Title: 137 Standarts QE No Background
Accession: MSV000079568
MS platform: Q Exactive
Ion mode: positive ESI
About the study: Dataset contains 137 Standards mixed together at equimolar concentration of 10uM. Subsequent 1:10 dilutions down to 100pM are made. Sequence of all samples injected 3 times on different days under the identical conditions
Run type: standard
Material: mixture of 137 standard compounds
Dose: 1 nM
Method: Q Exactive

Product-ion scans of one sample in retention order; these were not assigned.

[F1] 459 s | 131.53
> 25 %: 88.005,97.010. 5–25 %: 121.966,115.964,90.904. ≤ 5 %: 113.964,79.000,86.097.

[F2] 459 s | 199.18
> 25 %: 199.181,100.076,111.117. 5–25 %: 83.086,107.086.

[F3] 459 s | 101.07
> 25 %: 83.050,101.071,89.002. 5–25 %: 98.008,90.001. ≤ 5 %: 84.089.

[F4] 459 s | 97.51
> 25 %: 86.007. 5–25 %: 77.002,79.055,88.953,78.996.

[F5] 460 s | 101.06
> 25 %: 83.050,89.003,101.060. 5–25 %: 98.008,90.001,99.007.

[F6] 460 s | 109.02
> 25 %: 86.007,77.002. 5–25 %: 81.071,81.034,79.055,95.012.

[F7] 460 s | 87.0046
> 25 %: 77.999,87.005.

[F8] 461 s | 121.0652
> 25 %: 93.070,121.065,91.055. ≤ 5 %: 95.050.

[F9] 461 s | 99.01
> 25 %: 88.005,87.005,81.071,97.010. 5–25 %: 79.055,96.010,90.948,77.999.

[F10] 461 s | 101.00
> 25 %: 83.050,89.003,98.008. 5–25 %: 90.001. ≤ 5 %: 99.007.

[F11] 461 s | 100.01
> 25 %: 88.005,89.003,83.086,97.010. 5–25 %: 98.008. ≤ 5 %: 82.074.

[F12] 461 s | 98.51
> 25 %: 87.005. 5–25 %: 77.999,96.010. ≤ 5 %: 81.070.

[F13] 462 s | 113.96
> 25 %: 90.948. 5–25 %: 79.055,96.081,91.058,108.958,91.001.

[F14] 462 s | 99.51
> 25 %: 88.005,97.010. 5–25 %: 81.071,83.086.

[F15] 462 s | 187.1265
> 25 %: 88.022,187.126,116.952,119.976,117.960. 5–25 %: 83.086,163.965,118.968,109.102,163.941,182.887,101.060,134.962.

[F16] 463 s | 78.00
> 25 %: 75.497. 5–25 %: 75.362.

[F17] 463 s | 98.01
> 25 %: 87.005. 5–25 %: 77.999,86.007,96.010,90.948.

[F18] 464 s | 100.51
> 25 %: 89.003,98.008. 5–25 %: 83.050,83.086.

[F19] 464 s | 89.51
> 25 %: 87.005,77.999. 5–25 %: 75.497.

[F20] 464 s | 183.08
> 25 %: 105.034,113.964,183.081. 5–25 %: 141.959,155.975,131.975,177.956,159.969.

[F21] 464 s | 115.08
> 25 %: 97.065. 5–25 %: 79.055,90.948,97.029,91.949.

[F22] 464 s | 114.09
> 25 %: 114.092,90.948. 5–25 %: 108.959. ≤ 5 %: 96.081,91.058,79.055,97.065,91.001.

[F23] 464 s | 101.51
> 25 %: 83.050,90.001. 5–25 %: 99.006.

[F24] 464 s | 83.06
> 25 %: 83.061,83.050. ≤ 5 %: 83.086.

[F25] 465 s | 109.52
> 25 %: 87.005. 5–25 %: 77.999,86.007,96.010.

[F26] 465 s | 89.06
> 25 %: 87.005,77.999.

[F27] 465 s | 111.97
> 25 %: 89.003,98.008. 5–25 %: 88.005. ≤ 5 %: 79.997.

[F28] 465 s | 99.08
> 25 %: 88.005,97.010,81.071,87.005. 5–25 %: 99.081,79.055,78.000.

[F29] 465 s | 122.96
> 25 %: 82.053,79.055,81.070,90.948. 5–25 %: 95.050,113.964,99.949,95.086. ≤ 5 %: 105.034.

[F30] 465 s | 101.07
> 25 %: 83.050,101.071,89.002. 5–25 %: 98.008,90.001. ≤ 5 %: 84.090.

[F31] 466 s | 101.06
> 25 %: 83.050,89.002,101.060,90.001. 5–25 %: 98.008. ≤ 5 %: 99.007.

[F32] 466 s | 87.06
> 25 %: 85.007.

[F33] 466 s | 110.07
> 25 %: 87.005,77.999. 5–25 %: 110.072,96.010.

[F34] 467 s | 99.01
> 25 %: 88.005,87.005,81.071,97.010. 5–25 %: 77.999,79.055,90.948,96.010. ≤ 5 %: 82.066.

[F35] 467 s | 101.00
> 25 %: 89.003,83.050,98.008. 5–25 %: 90.001.

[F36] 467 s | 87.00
> 25 %: 85.007.

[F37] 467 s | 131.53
> 25 %: 88.005,97.010. 5–25 %: 115.964,121.966,90.904,79.000,113.964. ≤ 5 %: 87.005,86.097.

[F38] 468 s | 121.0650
> 25 %: 93.070,121.065,91.055.

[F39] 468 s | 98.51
> 25 %: 87.005. 5–25 %: 77.999,96.010,81.070,90.948.

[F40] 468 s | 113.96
> 25 %: 90.948. 5–25 %: 79.055,108.959,96.081,91.001,91.058.

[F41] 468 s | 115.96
> 25 %: 92.949,93.037,75.027. 5–25 %: 88.076,98.069.

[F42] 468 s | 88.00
> 25 %: 86.007. 5–25 %: 77.002.

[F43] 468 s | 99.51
> 25 %: 88.005,97.010. 5–25 %: 81.070,83.086.

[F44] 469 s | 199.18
> 25 %: 199.181,100.076,111.117,83.086. 5–25 %: 97.102.

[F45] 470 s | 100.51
> 25 %: 89.003,98.008. 5–25 %: 83.086,83.050,79.997.

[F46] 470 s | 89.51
> 25 %: 87.005,77.999. 5–25 %: 75.497.

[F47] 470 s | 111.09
> 25 %: 88.005,97.010. 5–25 %: 111.092. ≤ 5 %: 78.999.

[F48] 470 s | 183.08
> 25 %: 105.034,113.964,183.081. 5–25 %: 141.959,155.975,177.957,131.974,159.969.

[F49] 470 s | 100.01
> 25 %: 88.005,89.003,83.086,97.010. 5–25 %: 98.008. ≤ 5 %: 79.997.

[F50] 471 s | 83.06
> 25 %: 83.061. 5–25 %: 83.050. ≤ 5 %: 83.086.

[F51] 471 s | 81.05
> 25 %: 79.055,81.053.

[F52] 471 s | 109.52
> 25 %: 87.005,77.999. 5–25 %: 96.010. ≤ 5 %: 86.007.

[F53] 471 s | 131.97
> 25 %: 88.005,97.010,89.003,121.966,90.904. 5–25 %: 115.964,86.097,98.008,79.000,117.960,113.964. ≤ 5 %: 100.014.

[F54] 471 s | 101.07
> 25 %: 83.050,101.071,89.002,98.008,90.001. 5–25 %: 99.007. ≤ 5 %: 83.086.

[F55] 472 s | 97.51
> 25 %: 86.007. 5–25 %: 77.002,79.055,95.021,95.012.

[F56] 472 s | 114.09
> 25 %: 114.092,90.948. 5–25 %: 108.959,79.055. ≤ 5 %: 96.081,91.058.

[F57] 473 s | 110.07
> 25 %: 87.005. 5–25 %: 77.999,110.072,96.010.

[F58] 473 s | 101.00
> 25 %: 83.050,89.003,98.008. 5–25 %: 90.001,99.006. ≤ 5 %: 79.997.

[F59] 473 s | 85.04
> 25 %: 85.077. 5–25 %: 85.040,85.065,85.029.

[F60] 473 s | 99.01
> 25 %: 88.005,87.005,81.070,97.010. 5–25 %: 77.999,90.948,96.010,82.066,79.055,79.000.

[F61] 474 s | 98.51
> 25 %: 87.005. 5–25 %: 77.999,90.948,81.071,96.010.

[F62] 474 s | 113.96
> 25 %: 90.948. 5–25 %: 79.055,108.958,91.058,96.081,91.001.

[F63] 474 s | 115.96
> 25 %: 92.949,93.037,75.027. 5–25 %: 88.076.

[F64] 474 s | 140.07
> 25 %: 140.068,116.972. 5–25 %: 111.969,98.072. ≤ 5 %: 122.072,114.089,98.962,88.953.

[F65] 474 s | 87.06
> 25 %: 85.008,78.087.

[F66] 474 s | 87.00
> 25 %: 87.092,87.045,87.056. 5–25 %: 87.005.

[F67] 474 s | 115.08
> 25 %: 97.065. 5–25 %: 91.949,90.948. ≤ 5 %: 91.001.

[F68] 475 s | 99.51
> 25 %: 88.005,97.010. 5–25 %: 81.071. ≤ 5 %: 79.000,83.086.

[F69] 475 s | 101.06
> 25 %: 83.050,89.003,101.060,90.001. 5–25 %: 98.008. ≤ 5 %: 99.006.

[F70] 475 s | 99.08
> 25 %: 88.005,97.010,81.071,87.005. 5–25 %: 99.081,79.055. ≤ 5 %: 78.000.

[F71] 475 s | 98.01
> 25 %: 87.005. 5–25 %: 77.999,90.948,96.010. ≤ 5 %: 86.007.

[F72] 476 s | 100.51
> 25 %: 89.003,98.008. 5–25 %: 83.086,83.050.

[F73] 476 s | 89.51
> 25 %: 87.005,77.999. 5–25 %: 75.497.

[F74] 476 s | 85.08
> 25 %: 85.077. 5–25 %: 85.040,85.065,85.029.
